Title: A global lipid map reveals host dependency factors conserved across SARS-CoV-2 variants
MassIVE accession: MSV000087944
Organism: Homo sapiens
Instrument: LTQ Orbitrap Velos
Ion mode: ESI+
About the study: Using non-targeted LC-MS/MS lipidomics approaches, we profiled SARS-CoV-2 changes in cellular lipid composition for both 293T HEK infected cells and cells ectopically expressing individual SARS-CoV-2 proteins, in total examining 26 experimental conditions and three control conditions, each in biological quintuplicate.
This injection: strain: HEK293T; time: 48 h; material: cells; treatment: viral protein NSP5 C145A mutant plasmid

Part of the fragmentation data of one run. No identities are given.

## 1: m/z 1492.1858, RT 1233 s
m/z	相対強度 [%]
731.557	51
732.585	65
746.710	6
760.570	89
761.566	74
762.189	4
774.551	11
775.566	8
943.003	14
943.767	100
944.666	86

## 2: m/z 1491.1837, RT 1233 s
m/z	相対強度 [%]
730.580	7
731.602	50
760.601	86
774.654	9
943.624	100

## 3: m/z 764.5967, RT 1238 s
m/z	相対強度 [%]
184.074	100
185.077	46
186.078	48
187.081	12

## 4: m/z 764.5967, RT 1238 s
m/z	相対強度 [%]
184.044	100
185.053	57
186.054	60
187.095	11

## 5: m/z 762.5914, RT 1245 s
m/z	相対強度 [%]
184.073	100
185.077	25
186.078	10

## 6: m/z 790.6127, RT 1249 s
m/z	相対強度 [%]
184.073	100
185.077	39
186.078	37
187.081	8

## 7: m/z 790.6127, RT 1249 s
m/z	相対強度 [%]
184.017	100
185.057	45
186.053	40
187.138	6
649.653	11
731.561	6
747.566	13

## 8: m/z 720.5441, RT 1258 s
m/z	相対強度 [%]
184.084	5
577.618	11
578.732	17
579.598	100

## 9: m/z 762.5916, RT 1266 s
m/z	相対強度 [%]
184.074	100
185.077	24
186.078	9

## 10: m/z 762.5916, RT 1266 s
m/z	相対強度 [%]
184.056	100
185.068	22
186.050	9

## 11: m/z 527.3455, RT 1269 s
m/z	相対強度 [%]
360.394	12
414.465	5
415.477	20
416.303	8
455.557	6
456.332	10
457.406	14
469.453	5
471.221	7
477.580	6
481.462	9
508.461	20
509.492	100
510.493	22

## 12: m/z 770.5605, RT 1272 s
m/z	相対強度 [%]
184.044	19
627.706	7
628.742	19
629.613	100
